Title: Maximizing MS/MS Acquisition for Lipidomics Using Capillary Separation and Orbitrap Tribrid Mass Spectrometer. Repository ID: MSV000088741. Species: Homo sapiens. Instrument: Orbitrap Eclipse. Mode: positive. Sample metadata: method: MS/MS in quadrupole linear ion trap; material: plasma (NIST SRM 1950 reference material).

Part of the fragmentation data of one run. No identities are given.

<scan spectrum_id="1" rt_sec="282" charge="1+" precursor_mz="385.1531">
<mass>57.016 71.059 72.989 90.959 101.076 111.081 129.054 147.142 148.929 221.018 221.960 222.884 224.204 225.060 226.114 226.746 227.211 227.990 228.750 240.172 240.746 241.300 242.016 246.919 259.190 284.891 297.273 299.982 300.844 301.283 301.740 302.234 316.130 353.011 354.909 355.318</mass>
<ab>16 14 12 11 19 46 100 50 7 6 4 4 5 6 11 5 8 13 7 8 5 5 7 7 5 10 4 6 8 7 6 4 5 5 11 8</ab>
</scan>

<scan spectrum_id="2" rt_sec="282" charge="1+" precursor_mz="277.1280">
<mass>56.983 58.896 81.010 83.014 89.004 95.093 97.094 99.003 107.058 108.999 123.089 132.925 137.094 142.900 149.112 151.087 155.181 156.964 159.010 161.068 162.918 165.159 171.066 173.121 175.000 176.964 179.092 183.104 201.135 205.092 217.095 219.083 221.020 235.092 249.045 259.063</mass>
<ab>30 5 9 9 4 6 4 6 5 5 10 5 4 4 5 4 5 38 29 9 4 6 16 6 5 11 8 7 4 10 8 6 23 100 11 6</ab>
</scan>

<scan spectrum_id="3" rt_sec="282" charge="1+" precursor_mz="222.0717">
<mass>54.903 73.015 73.998 86.076 86.945 91.068 92.004 96.019 99.975 140.021 165.958 174.006 198.786 202.032 204.044 204.940 207.994</mass>
<ab>1 17 10 1 3 19 10 1 2 1 5 3 1 3 100 2 2</ab>
</scan>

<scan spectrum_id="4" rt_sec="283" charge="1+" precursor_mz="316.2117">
<mass>43.952 55.015 57.008 57.934 61.951 67.068 81.076 83.068 84.001 85.094 91.098 99.003 102.089 102.942 115.066 123.118 140.037 144.071 159.008 164.068 175.984 184.155 193.045 194.071 216.150 216.964 227.146 242.016 260.081 316.216</mass>
<ab>1 2 4 2 2 1 4 2 2 4 2 2 29 1 2 12 1 2 14 1 26 4 2 1 100 1 1 1 3 53</ab>
</scan>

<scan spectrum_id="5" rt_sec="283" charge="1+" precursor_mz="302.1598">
<mass>58.061 61.960 66.971 71.040 81.065 84.061 84.986 87.010 93.050 95.116 99.056 102.041 107.119 121.144 123.093 128.142 141.039 144.995 162.114 162.917 167.102 170.189 184.077 202.115 203.236 204.017 213.174 228.093 230.083 234.060 240.993 243.884 267.211 283.732 286.260 302.163</mass>
<ab>6 7 5 3 10 5 6 2 2 4 93 100 4 3 46 5 8 7 11 5 2 2 4 29 3 2 13 2 3 2 2 4 2 2 2 69</ab>
</scan>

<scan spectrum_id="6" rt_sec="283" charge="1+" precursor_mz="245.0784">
<mass>55.044 55.913 56.945 72.974 81.028 83.066 84.091 84.941 87.009 95.122 99.039 100.003 102.101 105.093 111.078 112.872 119.129 121.119 125.972 137.043 144.992 160.943 163.043 165.050 165.947 170.187 174.081 199.039 202.075 203.062 204.061 207.167 217.040 222.114 226.852 227.227</mass>
<ab>6 2 3 2 2 5 11 6 2 2 5 2 4 2 2 1 1 1 2 2 8 3 3 3 3 2 2 3 7 2 100 3 3 81 2 3</ab>
</scan>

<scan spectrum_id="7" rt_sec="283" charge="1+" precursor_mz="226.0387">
<mass>54.970 56.948 67.009 69.050 71.045 72.964 81.026 83.072 84.118 84.972 85.875 90.961 93.065 95.131 97.102 99.120 102.888 107.038 109.039 111.110 120.100 121.056 123.075 125.067 126.087 135.124 149.029 151.035 153.190 168.989 171.029 185.086 204.014 209.096</mass>
<ab>100 5 1 3 2 20 2 53 1 13 2 27 1 2 3 2 2 3 2 2 1 4 3 1 1 1 2 2 1 1 1 1 1 5</ab>
</scan>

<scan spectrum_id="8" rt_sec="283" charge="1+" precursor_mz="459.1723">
<mass>72.999 91.029 123.139 144.898 148.949 150.024 158.986 166.924 167.973 216.103 217.033 220.915 221.218 222.082 225.040 226.061 227.071 228.200 239.082 240.000 242.239 246.104 254.914 282.020 283.849 285.940 295.195 295.903 296.359 298.952 299.335 299.939 302.809 360.045 370.088 425.479</mass>
<ab>16 16 18 6 64 19 12 58 40 70 8 17 29 72 83 72 15 8 61 63 9 73 6 10 6 12 8 17 7 44 11 100 6 13 13 8</ab>
</scan>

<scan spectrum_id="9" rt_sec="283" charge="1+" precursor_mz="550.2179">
<mass>73.062 90.945 149.072 151.094 166.946 168.041 169.026 221.091 221.876 222.200 223.068 224.144 224.952 225.965 227.096 228.048 238.991 239.879 240.203 241.018 242.152 295.067 295.986 296.888 298.150 298.983 299.976 300.973 302.074 315.177 354.998 355.951 357.184 370.140 371.141 372.097</mass>
<ab>13 10 14 16 22 15 17 57 50 22 67 29 52 51 61 28 100 46 68 84 56 18 30 19 21 41 30 45 41 11 10 20 11 14 33 72</ab>
</scan>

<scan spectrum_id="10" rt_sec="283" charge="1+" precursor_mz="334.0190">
<mass>80.941 84.874 86.939 111.081 135.088 137.133 163.897 179.038 189.127 190.983 192.831 202.100 210.222 210.913 215.224 225.231 225.930 228.908 230.000 235.963 243.886 245.834 253.041 258.939 271.075 274.293 274.849 287.743 288.721 290.310 297.993 299.020 306.163 307.772 315.958 317.290</mass>
<ab>4 8 4 3 3 2 14 2 3 2 16 13 2 100 2 2 3 15 3 3 4 2 4 5 3 2 2 2 2 2 4 4 2 2 2 4</ab>
</scan>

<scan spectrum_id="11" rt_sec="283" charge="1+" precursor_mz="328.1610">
<mass>56.941 57.942 69.046 72.960 81.086 83.080 84.031 84.952 91.101 98.989 102.021 123.162 143.095 144.934 152.835 158.907 164.085 167.156 174.972 187.162 201.998 216.247 221.118 224.977 227.006 228.069 228.963 234.187 239.033 243.008 245.106 246.112 249.746 252.105 292.934 310.156</mass>
<ab>8 3 2 8 7 4 4 4 7 21 5 15 8 3 2 2 3 4 2 3 14 5 90 29 10 8 7 4 100 4 4 4 3 2 3 10</ab>
</scan>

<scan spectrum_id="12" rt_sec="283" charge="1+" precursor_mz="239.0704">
<mass>54.914 56.996 58.919 66.984 69.021 70.986 72.978 81.087 83.014 85.010 90.992 93.057 95.079 96.998 99.040 105.049 107.037 109.112 110.976 119.108 123.111 133.137 135.048 137.140 143.102 149.043 151.069 153.101 155.105 163.039 169.076 175.126 183.037 193.132 197.040 221.083</mass>
<ab>10 37 13 10 6 9 43 12 11 8 70 5 23 10 5 46 5 17 5 16 39 12 7 7 4 11 12 5 8 19 7 9 11 6 7 100</ab>
</scan>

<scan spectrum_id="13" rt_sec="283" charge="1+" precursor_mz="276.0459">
<mass>56.897 58.959 80.996 83.972 85.003 90.903 99.006 102.103 103.097 105.059 106.087 109.066 111.059 123.148 143.113 145.151 162.807 170.834 176.117 186.957 190.076 201.026 202.002 202.893 204.041 204.944 216.168 219.900 220.909 221.992 227.120 230.146 240.978 253.071 258.057 259.108</mass>
<ab>6 8 8 4 7 6 59 11 4 10 3 3 4 13 4 3 4 6 5 4 4 4 12 3 100 6 4 10 3 76 3 4 4 4 16 8</ab>
</scan>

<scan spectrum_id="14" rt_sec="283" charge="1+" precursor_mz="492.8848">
<mass>80.948 91.008 190.179 216.803 220.882 221.994 227.233 233.143 256.210 270.813 285.156 288.852 289.217 290.007 298.362 299.230 310.874 313.663 315.045 334.717 352.097 356.854 361.198 363.846 366.723 375.012 376.828 385.064 392.774 404.790 424.997 433.250 459.244 464.692 474.897 476.195</mass>
<ab>18 21 5 6 44 9 7 10 10 5 9 100 5 5 5 12 12 7 12 5 10 17 6 6 5 7 5 5 27 5 17 10 9 8 8 6</ab>
</scan>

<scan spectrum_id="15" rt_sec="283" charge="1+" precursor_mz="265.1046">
<mass>57.039 58.930 61.895 69.001 72.969 81.081 83.092 84.066 84.975 95.033 99.122 100.114 102.108 107.059 108.955 111.057 121.058 123.058 134.980 144.961 146.073 147.011 149.019 158.959 177.113 193.022 202.063 205.024 205.997 209.123 215.140 223.130 224.131 229.030 246.081 247.196</mass>
<ab>20 8 14 17 17 28 14 15 19 12 29 10 100 12 8 10 12 30 8 36 11 8 21 25 8 9 19 11 10 9 13 9 18 8 16 7</ab>
</scan>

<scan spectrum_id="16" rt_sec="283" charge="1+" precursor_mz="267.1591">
<mass>54.940 56.907 67.048 69.034 71.072 85.008 95.055 97.106 99.002 102.946 105.110 109.005 120.953 122.832 125.013 133.080 135.060 138.859 143.085 149.029 150.805 153.176 161.196 165.120 191.071 193.101 196.832 205.258 206.933 209.055 224.922 226.106 230.859 239.009 243.984 249.111</mass>
<ab>4 21 5 7 8 23 13 13 15 28 4 12 71 4 9 7 4 7 4 7 6 4 8 4 5 6 4 4 7 4 5 34 4 9 100 26</ab>
</scan>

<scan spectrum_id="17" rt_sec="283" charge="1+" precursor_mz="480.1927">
<mass>90.886 150.913 166.972 168.968 215.909 221.236 221.810 223.062 224.958 225.907 226.859 227.241 229.075 241.057 241.946 243.188 257.294 263.064 283.876 285.029 297.098 299.134 300.938 302.223 303.028 328.945 338.655 357.117 370.951 371.338 373.224 394.073 413.236 426.834 438.249 463.177</mass>
<ab>25 32 51 27 28 25 25 29 85 22 41 68 19 54 45 26 21 23 20 21 25 85 19 30 100 23 25 46 24 40 58 22 24 25 19 31</ab>
</scan>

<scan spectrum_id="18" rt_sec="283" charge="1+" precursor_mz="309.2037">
<mass>54.936 56.951 58.990 80.902 83.047 84.014 85.058 93.119 95.115 99.076 100.979 102.056 104.994 111.088 112.988 117.067 121.075 123.156 133.130 145.021 147.007 160.966 162.915 164.966 172.970 175.061 202.087 203.110 216.078 222.071 235.220 246.120 249.035 251.029 267.283 291.168</mass>
<ab>2 15 100 6 1 3 2 2 3 4 5 2 2 2 2 5 2 6 2 2 3 2 2 2 3 2 3 2 2 2 2 2 2 2 1 2</ab>
</scan>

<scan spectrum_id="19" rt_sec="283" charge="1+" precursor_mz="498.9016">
<mass>83.988 91.016 159.030 184.089 190.135 202.057 216.220 226.860 253.092 284.888 291.190 297.685 298.131 313.176 330.981 338.933 357.031 371.158 372.775 384.892 390.707 391.932 393.359 394.010 402.805 406.694 410.029 412.681 416.230 423.331 430.515 431.160 465.269 480.031 481.152 490.458</mass>
<ab>7 19 22 7 6 20 42 100 7 12 15 6 23 12 7 8 10 6 6 14 6 64 6 7 30 8 6 5 7 9 6 21 9 6 10 8</ab>
</scan>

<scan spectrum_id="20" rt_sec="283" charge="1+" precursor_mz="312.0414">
<mass>55.020 59.015 68.937 72.985 85.932 91.013 91.982 94.874 120.149 142.122 147.071 153.012 160.896 163.971 164.942 170.955 176.197 182.803 198.924 201.894 202.228 221.071 222.092 224.945 225.919 226.972 228.962 230.137 231.198 238.027 239.102 240.084 249.219 255.983 269.983 291.947</mass>
<ab>4 7 7 29 3 12 4 3 3 7 4 3 3 6 4 3 6 4 3 6 3 18 93 22 38 7 3 3 3 3 40 100 3 3 3 3</ab>
</scan>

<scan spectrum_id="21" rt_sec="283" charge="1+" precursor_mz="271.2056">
<mass>54.932 57.041 68.976 70.923 81.049 82.972 84.998 88.074 95.053 99.099 102.082 102.943 104.928 109.132 115.056 121.156 123.047 125.112 126.062 129.994 135.103 142.029 144.189 145.022 147.009 149.035 154.983 161.209 186.981 189.000 197.220 202.103 203.036 229.186 230.217 253.230</mass>
<ab>25 43 23 23 30 10 20 56 44 21 51 11 25 31 11 11 15 11 16 41 36 100 11 38 23 16 17 15 17 13 20 25 15 39 11 18</ab>
</scan>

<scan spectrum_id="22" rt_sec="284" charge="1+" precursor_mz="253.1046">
<mass>56.965 59.040 69.021 80.997 83.071 85.014 95.083 97.071 99.014 105.139 106.981 109.125 112.998 119.107 121.030 123.090 125.089 133.094 137.025 141.054 153.020 159.000 165.120 177.068 179.101 185.000 194.976 197.048 207.206 211.090 216.919 224.940 228.922 230.140 235.131 236.231</mass>
<ab>50 13 29 21 15 31 37 22 71 9 10 26 12 8 12 22 9 10 13 57 7 7 13 8 34 8 14 100 12 12 7 17 17 6 10 7</ab>
</scan>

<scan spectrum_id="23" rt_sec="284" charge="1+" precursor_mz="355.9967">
<mass>72.991 74.019 80.956 88.963 90.987 92.071 104.117 158.936 176.170 186.901 193.199 200.208 210.185 210.986 214.962 232.738 233.083 234.824 245.200 248.967 251.056 253.116 263.040 268.774 269.834 278.953 284.928 285.949 288.050 293.112 297.995 300.172 303.274 311.183 337.900 340.075</mass>
<ab>92 22 8 7 96 39 4 5 7 6 7 5 5 5 42 24 11 9 7 7 17 5 7 4 15 5 74 100 6 5 11 8 4 4 9 7</ab>
</scan>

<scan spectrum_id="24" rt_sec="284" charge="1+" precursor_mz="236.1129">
<mass>56.967 58.903 71.902 76.948 82.108 87.093 88.968 95.014 96.015 102.084 104.947 107.021 110.098 121.974 124.153 126.114 138.059 140.958 147.033 159.936 160.836 162.871 167.875 178.974 180.132 191.902 194.139 195.022 201.135 204.029 207.819 213.158 218.188 219.006 220.075 226.056</mass>
<ab>52 6 2 8 2 5 3 31 2 5 3 2 2 2 3 2 4 37 3 2 2 2 2 12 36 5 2 2 4 6 4 5 9 100 5 2</ab>
</scan>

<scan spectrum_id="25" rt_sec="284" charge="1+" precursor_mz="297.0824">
<mass>44.051 54.896 56.976 58.962 68.906 72.044 73.096 81.068 84.925 88.988 91.985 93.046 99.073 105.043 107.088 113.066 114.991 142.053 157.048 159.100 164.025 165.161 178.951 182.077 225.973 226.988 228.035 230.006 230.853 264.161 275.156 280.159 282.071 283.169 283.887 284.218</mass>
<ab>10 36 35 14 25 10 44 44 24 9 16 21 74 26 11 10 11 15 11 12 100 14 16 33 96 80 99 43 16 15 9 77 24 10 32 51</ab>
</scan>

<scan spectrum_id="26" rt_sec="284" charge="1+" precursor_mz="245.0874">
<mass>54.928 56.071 56.995 72.898 81.004 83.037 84.057 85.001 85.917 86.970 87.968 99.000 100.093 102.107 111.026 126.054 140.133 142.063 143.989 145.106 149.027 161.028 163.032 165.034 166.039 171.017 172.976 174.008 189.063 199.159 200.862 202.065 203.073 204.069 216.969 222.015</mass>
<ab>6 3 1 2 1 5 7 5 3 1 1 6 3 3 2 3 2 1 2 7 1 5 4 3 3 1 1 3 2 2 1 6 1 100 2 94</ab>
</scan>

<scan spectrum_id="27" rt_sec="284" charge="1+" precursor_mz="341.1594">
<mass>54.976 57.032 57.999 71.105 72.957 74.901 78.989 80.983 82.945 85.035 91.030 93.119 96.895 99.008 109.064 115.151 139.986 141.817 185.009 188.978 198.867 202.988 224.971 229.064 239.062 243.266 244.906 268.144 269.176 272.695 273.022 290.889 305.309 313.030 323.163 325.080</mass>
<ab>16 5 2 1 100 5 1 5 1 2 93 2 2 96 1 1 4 2 2 1 1 3 4 1 2 1 3 2 4 7 8 2 1 2 3 37</ab>
</scan>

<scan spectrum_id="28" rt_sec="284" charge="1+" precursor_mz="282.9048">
<mass>88.039 142.073</mass>
<ab>39 100</ab>
</scan>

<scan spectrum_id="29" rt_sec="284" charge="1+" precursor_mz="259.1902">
<mass>42.916 56.980 57.981 68.986 81.056 83.077 84.972 95.127 97.067 99.104 101.070 104.996 110.979 120.957 129.082 129.840 132.014 142.101 147.104 154.847 158.879 166.822 175.009 177.061 179.095 183.103 184.995 187.121 188.992 198.920 202.953 212.929 214.988 217.232 231.036 241.166</mass>
<ab>12 19 16 11 8 10 15 14 17 27 28 8 36 10 55 14 8 11 14 30 58 28 35 12 9 22 25 15 9 8 9 41 100 15 20 13</ab>
</scan>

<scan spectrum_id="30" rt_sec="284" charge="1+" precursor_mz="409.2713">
<mass>55.017 57.005 70.919 84.972 102.065 122.886 146.990 152.854 166.975 171.823 192.959 199.979 210.766 228.983 245.002 252.860 257.729 271.017 273.066 281.146 287.253 289.025 310.066 317.149 327.189 332.922 338.230 341.063 347.197 349.011 349.346 363.285 375.296 385.737 390.969 393.394</mass>
<ab>2 5 3 2 2 2 2 2 4 3 2 3 3 100 4 3 2 91 2 2 2 6 2 3 2 4 3 4 2 2 2 2 2 3 5 2</ab>
</scan>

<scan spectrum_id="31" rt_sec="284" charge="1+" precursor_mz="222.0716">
<mass>54.968 56.980 58.978 69.060 72.914 73.928 75.015 81.117 83.011 85.003 89.050 91.052 92.091 93.065 95.124 97.092 99.109 100.138 110.941 119.106 121.041 124.987 134.987 137.003 139.037 149.057 161.104 163.144 166.922 168.120 177.066 194.928 204.138 205.052 209.005 210.917</mass>
<ab>4 3 2 3 19 3 6 2 2 2 4 18 3 10 2 2 2 8 1 2 4 1 2 2 2 100 1 3 2 2 4 1 2 23 8 1</ab>
</scan>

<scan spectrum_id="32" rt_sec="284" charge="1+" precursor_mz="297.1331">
<mass>54.949 56.994 66.978 68.976 70.998 73.035 74.000 75.031 81.021 83.013 85.034 87.029 90.985 92.910 95.023 97.103 99.089 107.069 111.086 123.134 125.163 138.818 149.022 208.954 225.075 226.101 226.993 227.789 228.954 240.946 266.865 268.875 279.277 280.975 282.876 283.202</mass>
<ab>36 23 2 6 5 26 4 10 22 6 2 3 16 6 6 6 5 2 11 6 5 3 2 3 49 22 100 5 21 4 5 4 3 12 14 5</ab>
</scan>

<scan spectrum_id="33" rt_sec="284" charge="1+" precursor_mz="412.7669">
<mass>56.985 58.006 66.976 69.062 80.919 88.994 91.051 109.907 123.131 171.143 201.767 202.107 216.248 219.151 220.942 243.059 256.136 262.131 269.996 273.232 277.096 286.966 293.222 312.789 313.102 321.134 322.113 325.098 339.188 350.006 355.256 357.222 362.701 370.993 395.360 401.696</mass>
<ab>31 36 8 8 30 9 11 9 25 37 8 100 10 7 11 17 12 9 9 10 15 12 19 94 7 12 8 8 13 10 7 7 21 21 12 13</ab>
</scan>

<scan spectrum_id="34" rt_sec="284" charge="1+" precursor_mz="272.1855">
<mass>57.020 57.896 66.931 69.015 81.003 82.085 84.111 84.953 86.114 88.042 108.963 110.086 111.109 113.014 123.007 125.116 131.140 135.075 140.177 142.165 142.922 145.099 152.963 154.072 158.965 164.030 171.003 171.862 174.792 186.827 202.147 209.051 213.098 216.026 243.894 254.086</mass>
<ab>15 19 7 8 16 3 9 13 3 8 7 3 8 3 7 7 6 3 3 7 4 6 10 4 6 100 3 3 3 3 13 5 9 6 3 8</ab>
</scan>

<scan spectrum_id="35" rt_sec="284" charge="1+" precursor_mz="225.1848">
<mass>54.953 57.016 69.003 73.064 79.048 81.047 83.063 91.033 95.040 97.102 99.061 101.086 104.985 107.146 109.118 111.074 123.033 137.142 147.093 151.072 161.141 165.069 168.942 196.947 209.039 215.035</mass>
<ab>100 4 4 1 13 33 1 1 4 2 2 2 32 1 2 2 2 1 4 2 1 2 2 7 1 2</ab>
</scan>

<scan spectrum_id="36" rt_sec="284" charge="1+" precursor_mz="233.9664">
<mass>54.925 56.919 59.016 68.982 70.974 81.087 82.989 84.012 84.980 87.032 88.989 93.007 98.979 99.948 101.103 102.886 111.020 119.012 122.979 128.974 143.018 147.018 155.039 167.032 173.034 175.202 192.905 198.990 202.131 206.103 210.903 216.085 217.077 217.872 219.202 228.822</mass>
<ab>17 7 7 3 17 5 17 6 26 2 12 4 5 4 10 3 55 4 6 13 3 10 79 2 100 2 4 16 3 5 31 6 98 2 4 4</ab>
</scan>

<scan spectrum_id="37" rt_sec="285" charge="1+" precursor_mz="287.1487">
<mass>69.025 70.931 80.930 83.087 84.965 90.892 95.075 98.998 108.926 111.141 113.106 117.156 119.052 123.003 125.124 143.097 145.037 158.869 160.914 162.042 163.095 170.905 174.000 185.014 187.191 188.902 213.020 215.271 217.238 218.069 223.095 225.100 229.051 240.869 246.115 258.951</mass>
<ab>63 14 12 16 13 13 11 100 9 63 13 28 19 8 21 15 10 9 18 16 14 10 14 9 9 11 9 13 8 11 10 11 12 10 9 13</ab>
</scan>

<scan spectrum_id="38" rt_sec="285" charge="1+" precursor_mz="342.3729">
<mass>54.994 56.970 71.002 72.931 81.115 83.084 85.999 91.031 92.004 97.081 99.125 100.077 142.168 143.050 155.883 162.056 163.021 166.106 169.115 175.110 176.130 192.935 201.973 213.242 215.143 216.032 219.165 227.140 242.098 243.957 269.760 282.030 300.081 307.249 310.007 324.343</mass>
<ab>25 100 24 19 7 23 6 25 11 13 74 60 6 12 7 7 6 6 5 14 10 12 17 8 6 5 11 8 7 5 5 10 22 12 5 12</ab>
</scan>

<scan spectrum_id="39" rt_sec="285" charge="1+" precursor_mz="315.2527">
<mass>54.994 57.034 61.939 67.021 81.034 82.961 84.118 85.031 88.017 90.982 91.988 98.911 102.028 115.049 121.061 123.152 139.052 140.030 144.161 159.005 176.039 184.187 202.057 204.086 216.115 226.091 227.018 259.989</mass>
<ab>2 3 2 1 3 2 4 5 1 2 1 2 30 3 2 13 1 2 3 16 27 3 2 1 100 1 1 2</ab>
</scan>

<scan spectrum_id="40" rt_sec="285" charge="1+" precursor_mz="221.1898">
<mass>44.923 55.024 56.915 57.978 60.971 62.994 69.019 73.008 75.031 77.053 78.964 81.069 84.009 84.966 91.002 93.039 102.069 104.997 107.075 110.989 119.071 121.110 123.120 133.125 137.031 140.168 142.965 161.067 165.024 175.035 179.115 203.040 204.037 207.109</mass>
<ab>1 1 4 9 2 1 1 92 3 1 2 4 2 1 100 2 5 3 1 1 1 2 7 1 3 2 1 3 1 1 3 3 9 3</ab>
</scan>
